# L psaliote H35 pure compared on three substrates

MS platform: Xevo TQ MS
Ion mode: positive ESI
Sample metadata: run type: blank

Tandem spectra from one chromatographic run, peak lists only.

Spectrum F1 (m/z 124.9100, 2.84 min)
#,mz,RA
1,79.036,1000
2,84.042,714
3,85.942,510
4,100.063,834
5,109.036,306

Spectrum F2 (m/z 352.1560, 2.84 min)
#,mz,RA
1,109.978,153
2,123.112,139
3,145.926,108
4,155.029,125
5,157.045,180
6,164.872,130
7,173.863,107
8,194.079,323
9,209.864,148
10,210.878,253
11,214.992,106
12,226.059,100
13,228.013,100
14,236.093,94
15,242.056,154
16,249.839,177
17,254.867,1000
18,254.882,273
19,255.871,192
20,267.009,125
21,267.930,116
22,268.985,103
23,269.087,200
24,270.830,108
25,272.870,149
26,290.924,105
27,313.212,142
28,314.098,150

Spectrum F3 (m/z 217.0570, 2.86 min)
#,mz,RA
1,92.902,171
2,96.960,1000
3,117.935,73
4,119.082,73
5,128.953,232
6,133.927,564
7,135.122,75
8,135.926,125
9,136.964,63
10,137.920,126
11,137.954,76
12,137.988,630
13,138.972,81
14,141.008,269
15,155.057,69
16,155.070,165
17,159.018,83
18,173.084,116
19,175.954,82
20,176.016,61
21,177.156,213
22,179.935,70
23,184.120,120
24,191.083,85
25,201.044,233
26,201.055,107
27,202.057,81
28,205.107,74

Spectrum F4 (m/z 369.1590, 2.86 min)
#,mz,RA
1,215.900,184
2,218.022,142
3,221.928,164
4,223.913,132
5,228.862,161
6,239.906,698
7,254.858,129
8,266.995,590
9,267.983,127
10,268.983,132
11,270.948,211
12,276.945,164
13,288.893,231
14,290.088,155
15,301.088,290
16,324.330,192
17,327.081,353
18,328.152,179
19,328.942,176
20,330.032,124
21,330.092,157
22,331.173,237
23,331.214,173
24,332.142,365
25,345.098,122
26,353.109,150
27,355.074,1000
28,357.066,134

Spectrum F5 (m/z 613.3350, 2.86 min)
#,mz,RA
1,146.106,785
2,207.032,680
3,260.905,1000
4,264.321,483
5,281.056,576
6,293.149,390
7,350.781,523
8,355.069,401
9,371.985,488
10,452.105,407
11,457.459,657
12,458.013,395
13,462.771,384
14,478.017,477
15,478.709,646
16,491.443,430
17,492.013,448
18,493.708,395
19,502.163,453
20,541.009,395
21,549.033,395
22,556.008,378
23,557.954,430
24,563.115,622
25,574.044,593
26,587.068,465
27,604.637,808
28,613.330,673

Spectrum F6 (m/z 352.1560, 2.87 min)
#,mz,RA
1,166.081,148
2,170.012,119
3,194.080,567
4,196.856,117
5,198.036,133
6,198.843,125
7,209.922,157
8,210.869,212
9,210.885,190
10,213.863,181
11,223.857,198
12,252.874,282
13,254.869,1000
14,255.870,386
15,263.823,116
16,266.993,316
17,269.090,131
18,271.912,116
19,272.875,646
20,274.824,122
21,294.963,150
22,295.894,162
23,311.146,124
24,313.070,174
25,314.063,125
26,314.142,119
27,317.957,116
28,335.760,142

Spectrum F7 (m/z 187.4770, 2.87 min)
#,mz,RA
1,80.946,177
2,97.966,157
3,99.971,98
4,104.955,1000
5,105.963,145
6,108.948,111
7,109.963,111
8,111.943,145
9,115.054,145
10,115.969,113
11,116.973,209
12,118.058,115
13,127.057,108
14,128.982,201
15,136.962,152
16,139.983,238
17,142.073,101
18,145.068,106
19,145.981,157
20,147.080,123
21,149.971,735
22,150.067,226
23,157.103,101
24,167.977,221
25,172.023,157
26,172.092,106
27,175.094,98
28,176.068,133

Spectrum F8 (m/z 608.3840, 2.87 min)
#,mz,RA
1,140.024,290
2,187.947,346
3,195.095,290
4,221.086,1000
5,241.969,368
6,264.085,278
7,266.992,395
8,281.052,248
9,296.323,372
10,321.827,410
11,322.964,248
12,346.874,252
13,355.066,910
14,366.762,323
15,393.962,301
16,398.858,256
17,408.386,353
18,426.411,331
19,467.745,384
20,472.473,282
21,483.735,368
22,489.883,267
23,502.024,274
24,502.124,304
25,508.696,290
26,528.145,316
27,545.645,263
28,547.099,267

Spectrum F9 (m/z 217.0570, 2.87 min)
#,mz,RA
1,77.043,74
2,92.900,226
3,96.962,1000
4,111.971,102
5,128.058,140
6,129.055,78
7,133.926,856
8,135.921,151
9,137.986,384
10,138.000,252
11,138.059,66
12,138.967,153
13,141.009,257
14,155.065,155
15,155.077,189
16,160.082,78
17,161.086,80
18,176.022,79
19,176.077,105
20,177.153,127
21,178.011,166
22,178.075,80
23,188.066,68
24,192.097,84
25,197.048,82
26,199.099,81
27,201.045,249
28,203.077,62

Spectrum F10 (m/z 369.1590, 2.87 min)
#,mz,RA
1,191.918,167
2,212.043,158
3,227.879,153
4,230.938,147
5,239.005,185
6,239.905,201
7,244.787,428
8,246.901,333
9,249.086,165
10,249.160,153
11,256.014,165
12,260.850,168
13,266.975,142
14,267.000,1000
15,268.881,239
16,268.997,190
17,286.109,152
18,290.962,214
19,299.066,150
20,313.898,173
21,316.811,145
22,326.973,145
23,328.134,138
24,331.119,173
25,331.161,231
26,332.142,145
27,355.066,693
28,355.086,477

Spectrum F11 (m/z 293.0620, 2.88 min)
#,mz,RA
1,112.984,321
2,129.880,311
3,136.997,491
4,168.907,290
5,170.915,525
6,172.866,404
7,192.056,523
8,210.879,286
9,210.982,292
10,211.050,321
11,211.078,360
12,212.989,827
13,213.019,465
14,213.889,689
15,214.921,363
16,217.852,330
17,226.871,1000
18,233.900,438
19,237.059,363
20,247.073,286
21,247.122,297
22,251.078,487
23,251.139,339
24,252.077,382
25,252.151,357
26,255.033,314
27,256.274,608
28,275.032,293

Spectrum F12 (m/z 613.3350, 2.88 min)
#,mz,RA
1,210.033,428
2,221.019,516
3,237.164,609
4,265.871,522
5,281.044,867
6,282.048,689
7,332.810,882
8,337.807,466
9,344.321,516
10,357.086,441
11,359.856,422
12,386.762,397
13,394.862,422
14,405.918,428
15,408.963,751
16,412.418,478
17,424.884,428
18,454.113,509
19,455.756,509
20,458.446,441
21,476.063,447
22,477.918,447
23,526.178,621
24,534.110,428
25,535.019,503
26,554.786,590
27,574.140,497
28,598.221,1000

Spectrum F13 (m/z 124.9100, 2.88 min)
#,mz,RA
1,99.042,1000
2,106.036,975

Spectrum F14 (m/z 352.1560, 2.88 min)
#,mz,RA
1,145.925,158
2,194.080,218
3,195.081,162
4,200.978,151
5,210.877,223
6,216.114,108
7,223.948,128
8,224.095,104
9,225.864,183
10,233.044,139
11,235.977,135
12,252.875,135
13,254.868,1000
14,255.867,203
15,263.086,160
16,264.042,117
17,265.045,144
18,266.997,309
19,269.045,121
20,271.155,119
21,271.910,106
22,272.881,284
23,273.008,322
24,311.046,128
25,312.067,109
26,312.223,104
27,312.324,118
28,313.314,123

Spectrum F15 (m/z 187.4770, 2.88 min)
#,mz,RA
1,63.927,152
2,80.942,103
3,89.935,205
4,104.953,558
5,108.950,232
6,119.977,168
7,121.971,790
8,125.969,180
9,126.947,213
10,128.062,146
11,130.965,272
12,130.974,102
13,131.038,121
14,131.084,103
15,137.044,168
16,139.986,252
17,143.961,137
18,145.985,192
19,146.059,94
20,147.042,107
21,147.974,115
22,148.931,211
23,149.969,1000
24,150.051,129
25,150.076,189
26,154.074,119
27,160.994,123
28,166.976,116

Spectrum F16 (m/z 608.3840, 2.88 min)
#,mz,RA
1,153.035,347
2,181.094,239
3,221.085,273
4,222.098,212
5,267.000,215
6,281.064,290
7,343.869,212
8,349.153,239
9,355.056,604
10,355.078,1000
11,364.852,327
12,377.984,270
13,466.691,229
14,468.382,681
15,470.480,246
16,475.439,310
17,480.852,445
18,481.379,350
19,482.314,310
20,499.000,212
21,526.073,219
22,526.441,246
23,527.958,232
24,561.765,310
25,563.384,216
26,563.625,226
27,566.875,226
28,570.427,313

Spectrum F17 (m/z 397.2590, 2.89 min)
#,mz,RA
1,105.069,752
2,156.997,463
3,184.022,584
4,204.985,456
5,213.017,463
6,214.970,591
7,225.076,705
8,241.892,577
9,289.797,651
10,302.806,456
11,306.830,470
12,314.100,537
13,315.120,518
14,316.075,577
15,317.108,477
16,317.157,483
17,317.797,463
18,319.934,904
19,328.052,624
20,334.153,470
21,341.071,759
22,350.058,658
23,356.079,826
24,356.969,501
25,357.289,477
26,378.328,1000
27,379.310,868
28,380.119,537

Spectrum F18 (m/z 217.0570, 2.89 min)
#,mz,RA
1,92.902,114
2,93.903,107
3,94.897,76
4,96.961,611
5,97.013,80
6,128.954,211
7,131.029,124
8,133.929,1000
9,133.982,198
10,135.930,183
11,136.921,79
12,136.971,96
13,137.988,289
14,138.032,77
15,141.010,385
16,149.130,67
17,151.993,76
18,153.940,79
19,160.117,75
20,169.974,121
21,175.092,149
22,179.089,76
23,183.931,77
24,188.117,109
25,201.048,576
26,201.088,155
27,201.105,74
28,205.086,90

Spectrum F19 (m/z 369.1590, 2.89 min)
#,mz,RA
1,155.001,135
2,155.049,114
3,179.905,109
4,235.937,104
5,239.906,273
6,243.934,106
7,244.794,407
8,248.836,129
9,251.829,121
10,254.917,137
11,266.984,130
12,266.997,567
13,286.106,93
14,312.900,95
15,326.098,145
16,326.959,142
17,327.097,206
18,327.133,124
19,328.976,94
20,329.144,283
21,330.135,102
22,331.001,111
23,331.163,157
24,332.120,196
25,338.070,111
26,343.125,97
27,355.072,1000
28,357.228,124

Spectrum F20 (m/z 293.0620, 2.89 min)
#,mz,RA
1,97.071,435
2,102.086,351
3,155.985,427
4,161.919,636
5,168.999,375
6,173.869,786
7,185.098,435
8,186.917,348
9,195.027,311
10,205.067,336
11,210.023,475
12,211.005,327
13,211.016,341
14,213.019,419
15,213.885,886
16,215.019,1000
17,233.911,312
18,249.160,514
19,250.064,387
20,251.067,738
21,252.044,490
22,252.077,589
23,253.837,399
24,255.085,449
25,256.262,763
26,278.067,680
27,278.096,332
28,278.176,359

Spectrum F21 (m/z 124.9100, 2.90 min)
#,mz,RA
1,96.047,329
2,106.028,1000

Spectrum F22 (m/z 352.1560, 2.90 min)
#,mz,RA
1,59.050,108
2,103.077,197
3,147.062,98
4,151.017,125
5,160.047,108
6,164.872,167
7,165.964,143
8,166.886,154
9,188.008,155
10,192.881,100
11,194.078,324
12,210.874,159
13,254.869,1000
14,254.951,129
15,255.871,146
16,267.003,323
17,269.084,192
18,272.877,177
19,287.084,140
20,296.973,118
21,311.147,202
22,311.855,143
23,312.039,144
24,312.170,138
25,312.329,109
26,313.857,141
27,314.064,109
28,336.146,106

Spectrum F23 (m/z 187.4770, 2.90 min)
#,mz,RA
1,78.954,85
2,80.945,324
3,89.023,103
4,97.960,119
5,98.954,125
6,104.955,570
7,105.978,132
8,107.940,77
9,108.947,304
10,113.964,105
11,119.973,133
12,120.974,81
13,121.972,174
14,138.985,154
15,144.039,85
16,145.069,89
17,145.981,172
18,146.979,101
19,147.039,620
20,148.001,87
21,148.931,125
22,149.049,265
23,149.968,1000
24,149.999,106
25,150.076,131
26,159.074,303
27,161.092,99
28,167.980,99

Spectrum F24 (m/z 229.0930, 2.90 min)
#,mz,RA
1,82.908,516
2,83.055,503
3,89.014,442
4,97.926,525
5,101.944,516
6,101.962,1000
7,103.959,610
8,109.014,652
9,124.085,921
10,143.131,498
11,145.928,583
12,145.956,492
13,153.949,489
14,171.971,624
15,190.995,446
16,197.240,447
17,201.044,893
18,226.743,465
19,229.094,930

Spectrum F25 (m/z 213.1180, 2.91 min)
#,mz,RA
1,90.905,308
2,92.901,83
3,93.974,40
4,98.962,46
5,124.991,47
6,130.934,92
7,131.929,1000
8,132.928,64
9,133.927,318
10,170.001,47

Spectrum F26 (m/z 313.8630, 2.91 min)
#,mz,RA
1,84.955,206
2,133.072,317
3,145.102,201
4,145.874,242
5,147.848,232
6,151.077,288
7,169.013,338
8,171.841,267
9,172.862,282
10,185.863,190
11,193.091,206
12,199.945,185
13,201.029,351
14,213.866,821
15,215.869,284
16,229.006,272
17,229.887,219
18,231.870,274
19,232.882,206
20,234.862,510
21,235.939,351
22,254.933,319
23,261.078,256
24,272.067,512
25,273.146,232
26,275.069,1000
27,275.220,282
28,275.895,208

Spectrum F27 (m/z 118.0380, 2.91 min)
#,mz,RA
1,54.934,308
2,91.052,1000

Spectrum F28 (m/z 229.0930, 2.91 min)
#,mz,RA
1,97.970,263
2,101.965,1000
3,103.964,417
4,105.939,433
5,108.004,196
6,109.951,539
7,121.966,214
8,132.974,415
9,145.012,196
10,145.931,890
11,148.094,548
12,150.983,245
13,151.087,263
14,159.080,326
15,160.916,326
16,167.009,431
17,169.021,224
18,173.167,235
19,173.875,298
20,187.022,487
21,189.115,518
22,190.934,354
23,191.092,217
24,192.122,224
25,197.027,252
26,201.049,620
27,214.100,361
28,229.093,704

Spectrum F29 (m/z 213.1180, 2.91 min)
#,mz,RA
1,72.934,40
2,90.905,427
3,92.900,84
4,96.961,84
5,125.057,51
6,127.962,45
7,129.933,57
8,131.930,1000
9,132.933,85
10,133.928,579
11,141.114,51
12,149.946,60
13,151.936,52
14,171.032,61
15,173.066,47
16,175.020,43
17,186.099,51
18,213.121,96

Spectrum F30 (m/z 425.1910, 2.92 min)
#,mz,RA
1,168.015,263
2,205.192,340
3,221.964,415
4,230.965,1000
5,239.898,255
6,240.156,222
7,240.928,237
8,245.127,320
9,267.159,206
10,279.065,178
11,281.239,314
12,282.816,217
13,301.220,680
14,334.031,219
15,335.029,317
16,342.829,209
17,345.027,217
18,345.964,219
19,346.081,211
20,346.826,170
21,352.038,283
22,353.287,175
23,367.109,283
24,384.042,258
25,384.136,278
26,385.115,222
27,407.335,201
28,409.330,291

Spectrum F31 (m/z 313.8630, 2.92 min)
#,mz,RA
1,111.081,312
2,148.994,426
3,153.888,404
4,155.073,294
5,172.866,452
6,181.875,298
7,197.118,228
8,197.996,310
9,202.880,360
10,210.889,294
11,213.866,393
12,226.996,273
13,230.875,461
14,230.888,382
15,231.912,256
16,232.941,235
17,233.903,249
18,239.897,356
19,241.008,343
20,253.029,519
21,274.927,412
22,275.056,233
23,275.077,1000
24,275.183,339
25,276.068,260
26,296.090,238
27,299.096,228
28,312.321,291

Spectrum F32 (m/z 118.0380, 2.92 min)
#,mz,RA
1,118.032,279
2,118.062,261
3,118.086,1000
4,118.154,16

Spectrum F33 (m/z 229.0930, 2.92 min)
#,mz,RA
1,79.957,434
2,100.960,634
3,101.964,638
4,111.957,439
5,118.947,363
6,132.976,444
7,145.931,504
8,149.082,399
9,149.906,439
10,150.982,484
11,163.934,454
12,167.015,499
13,168.989,410
14,176.014,434
15,185.021,379
16,187.967,336
17,188.025,905
18,188.111,352
19,189.934,698
20,189.965,453
21,197.031,775
22,199.934,434
23,200.125,396
24,201.051,1000
25,202.054,363
26,202.222,358
27,204.083,331
28,215.128,406

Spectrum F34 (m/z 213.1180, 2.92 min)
#,mz,RA
1,90.903,224
2,92.902,48
3,129.940,78
4,131.929,1000
5,132.931,49
6,133.928,599
7,134.926,71
8,151.031,72
9,172.988,41
10,173.006,44
11,208.077,45

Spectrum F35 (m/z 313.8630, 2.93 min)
#,mz,RA
1,125.874,425
2,139.991,375
3,140.145,425
4,141.878,417
5,151.081,542
6,171.907,725
7,172.861,1000
8,172.894,704
9,189.936,412
10,202.865,521
11,213.860,719
12,215.861,375
13,216.120,337
14,217.863,721
15,224.064,350
16,225.867,342
17,226.999,396
18,227.081,325
19,230.017,496
20,230.864,738
21,231.005,354
22,231.872,550
23,232.018,750
24,235.988,804
25,258.194,363
26,264.110,346
27,275.069,629
28,297.085,702

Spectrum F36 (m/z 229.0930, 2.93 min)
#,mz,RA
1,96.961,271
2,101.962,1000
3,107.952,287
4,132.969,236
5,141.959,302
6,144.003,342
7,145.091,558
8,145.932,721
9,147.952,243
10,148.083,224
11,148.942,349
12,149.006,314
13,150.014,259
14,158.973,287
15,168.013,283
16,176.019,436
17,183.041,281
18,188.026,448
19,190.956,336
20,201.049,950
21,202.060,283
22,211.032,240
23,213.126,554
24,221.884,338

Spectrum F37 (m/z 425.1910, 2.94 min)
#,mz,RA
1,97.968,337
2,145.079,420
3,156.987,337
4,165.088,332
5,169.994,380
6,199.035,458
7,244.917,424
8,262.918,375
9,274.975,449
10,292.891,351
11,293.017,346
12,295.915,356
13,305.889,337
14,320.823,624
15,323.964,439
16,334.023,1000
17,334.874,400
18,344.971,342
19,352.022,512
20,353.278,346
21,371.071,410
22,373.021,502
23,379.029,346
24,381.089,483
25,383.742,380
26,386.295,375
27,407.334,600
28,410.083,542

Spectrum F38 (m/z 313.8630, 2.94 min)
#,mz,RA
1,125.055,354
2,144.868,382
3,170.873,247
4,172.864,660
5,173.875,453
6,186.875,434
7,190.870,465
8,197.901,370
9,200.117,231
10,211.853,259
11,213.865,820
12,215.007,265
13,217.860,527
14,227.003,428
15,230.865,1000
16,230.888,230
17,233.990,243
18,234.865,415
19,234.915,441
20,243.872,268
21,250.118,274
22,261.815,262
23,272.029,262
24,275.073,499
25,276.041,222
26,278.062,234
27,297.200,390
28,312.321,548

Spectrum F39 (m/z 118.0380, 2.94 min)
#,mz,RA
1,58.065,80
2,60.077,110
3,118.034,1000

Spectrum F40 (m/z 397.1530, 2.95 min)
#,mz,RA
1,62.965,562
2,74.907,758
3,93.923,776
4,97.970,635
5,104.029,875
6,106.869,685
7,118.858,499
8,161.147,704
9,197.976,740
10,217.998,549
11,224.923,622
12,243.923,681
13,273.176,463
14,280.947,463
15,287.838,644
16,289.793,1000
17,289.987,463
18,315.103,708
19,316.919,725
20,318.796,522

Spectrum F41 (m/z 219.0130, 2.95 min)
#,mz,RA
1,65.042,79
2,82.933,95
3,95.973,959
4,96.960,1000
5,97.968,103
6,100.960,190
7,107.050,108
8,111.969,77
9,119.050,77
10,128.950,108
11,134.976,83
12,135.040,153
13,135.926,276
14,137.027,82
15,137.988,993
16,139.962,501
17,140.955,82
18,140.965,132
19,141.009,371
20,159.029,91
21,161.062,75
22,163.036,212
23,178.004,139
24,180.024,78
25,195.894,101
26,201.047,872
27,202.052,114

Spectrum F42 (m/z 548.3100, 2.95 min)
#,mz,RA
1,133.079,428
2,156.076,420
3,163.073,525
4,187.971,424
5,209.029,458
6,216.987,332
7,262.990,302
8,274.045,428
9,310.915,513
10,318.889,349
11,324.088,311
12,388.721,407
13,395.228,458
14,404.025,294
15,417.901,328
16,430.478,294
17,437.235,769
18,446.764,550
19,456.941,391
20,459.008,458
21,459.277,319
22,466.142,1000
23,468.726,336
24,469.204,307
25,474.150,290
26,530.178,500
27,531.303,412
28,548.317,336

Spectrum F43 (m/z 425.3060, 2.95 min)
#,mz,RA
1,161.100,645
2,170.004,431
3,173.092,360
4,187.115,405
5,233.137,540
6,236.154,670
7,251.937,415
8,293.020,400
9,294.103,505
10,301.224,1000
11,305.791,440
12,310.025,385
13,310.166,361
14,314.327,655
15,318.947,425
16,324.316,465
17,327.316,400
18,332.008,383
19,337.324,640
20,345.027,760
21,346.092,716
22,347.066,530
23,351.031,370
24,369.867,380
25,385.111,485
26,385.317,475
27,391.157,465
28,393.303,500

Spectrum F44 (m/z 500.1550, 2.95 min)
#,mz,RA
1,138.056,72
2,151.038,65
3,159.961,51
4,163.147,44
5,195.003,52
6,252.947,61
7,309.152,72
8,334.146,45
9,348.966,65
10,353.991,44
11,368.134,1000
12,368.197,50
13,369.144,167
14,376.964,50
15,380.839,46
16,387.815,67
17,407.075,85
18,418.344,65
19,418.996,42
20,419.030,68
21,430.667,50
22,436.782,44
23,440.146,58
24,453.093,41
25,460.230,57
26,461.251,42

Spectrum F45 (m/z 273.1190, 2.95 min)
#,mz,RA
1,113.960,571
2,129.881,322
3,135.122,318
4,137.888,314
5,137.967,544
6,172.860,1000
7,172.957,617
8,173.870,303
9,190.964,613
10,191.957,466
11,193.903,385
12,193.933,339
13,193.969,608
14,194.968,406
15,210.983,613
16,217.861,322
17,225.881,313
18,226.867,329
19,232.083,360
20,233.891,387
21,234.184,306
22,234.860,364
23,234.896,307
24,235.085,322
25,235.171,519
26,235.874,498
27,253.915,391
28,258.085,368

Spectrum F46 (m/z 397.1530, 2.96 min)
#,mz,RA
1,89.060,326
2,125.976,395
3,156.984,308
4,217.069,828
5,218.871,609
6,245.985,1000
7,246.988,354
8,254.103,344
9,255.024,367
10,266.872,582
11,269.997,372
12,274.800,391
13,287.912,344
14,289.786,540
15,302.901,386
16,309.973,498
17,311.974,316
18,312.962,470
19,314.119,349
20,314.762,470
21,315.059,433
22,319.187,470
23,340.236,367
24,343.015,326
25,343.144,433
26,358.152,572
27,364.058,646
28,376.999,316

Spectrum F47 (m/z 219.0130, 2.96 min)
#,mz,RA
1,54.946,88
2,95.974,321
3,96.962,1000
4,97.960,136
5,99.937,177
6,111.968,132
7,128.063,70
8,137.988,323
9,138.963,139
10,138.991,62
11,139.964,372
12,139.991,87
13,140.911,80
14,140.965,313
15,141.010,541
16,143.077,71
17,148.127,65
18,156.969,91
19,159.024,79
20,177.158,61
21,177.982,59
22,178.119,121
23,179.084,65
24,180.101,69
25,194.111,98
26,201.045,853
27,206.112,63
28,207.035,68

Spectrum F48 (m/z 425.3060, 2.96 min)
#,mz,RA
1,123.036,588
2,213.113,640
3,251.036,537
4,268.114,852
5,272.779,926
6,278.863,529
7,295.026,1000
8,295.903,559
9,299.832,1000
10,301.151,713
11,301.221,948
12,306.884,720
13,308.143,654
14,312.075,772
15,317.999,551
16,321.396,537
17,331.073,713
18,345.206,514
19,346.972,586
20,348.896,632
21,353.037,537
22,370.981,588
23,378.127,706
24,379.241,610
25,387.241,603
26,393.308,595
27,410.079,735
28,411.321,603

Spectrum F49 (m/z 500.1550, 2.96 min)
#,mz,RA
1,129.966,101
2,181.981,78
3,273.940,92
4,290.982,81
5,308.862,65
6,315.897,61
7,319.084,69
8,334.160,99
9,335.164,87
10,344.151,134
11,348.761,77
12,359.017,72
13,359.928,70
14,361.784,69
15,364.190,88
16,368.136,1000
17,369.139,165
18,370.118,112
19,379.338,75
20,397.070,74
21,406.825,69
22,417.267,94
23,421.131,64
24,426.829,102
25,453.094,90
26,461.163,179
27,461.188,129
28,462.167,94

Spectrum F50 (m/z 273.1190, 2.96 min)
#,mz,RA
1,84.936,280
2,131.955,276
3,137.965,427
4,144.081,269
5,152.915,331
6,165.924,218
7,171.871,261
8,172.866,1000
9,172.952,277
10,173.866,457
11,175.920,343
12,188.881,218
13,189.946,227
14,191.946,218
15,192.993,274
16,193.909,505
17,206.912,382
18,217.863,320
19,225.855,208
20,225.872,256
21,231.096,249
22,232.061,300
23,232.136,599
24,232.148,222
25,233.940,387
26,236.004,474
27,259.131,237
28,266.897,209

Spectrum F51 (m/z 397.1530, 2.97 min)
#,mz,RA
1,97.062,647
2,223.858,410
3,229.069,348
4,244.826,429
5,252.172,476
6,254.863,453
7,260.812,814
8,283.927,671
9,289.786,424
10,294.893,395
11,295.099,500
12,300.816,386
13,302.313,481
14,313.882,533
15,315.105,505
16,316.948,360
17,317.106,729
18,328.911,791
19,335.110,814
20,337.945,1000
21,339.146,362
22,341.022,519
23,353.921,876
24,354.988,386
25,355.115,383
26,355.227,372
27,358.944,662
28,368.128,367
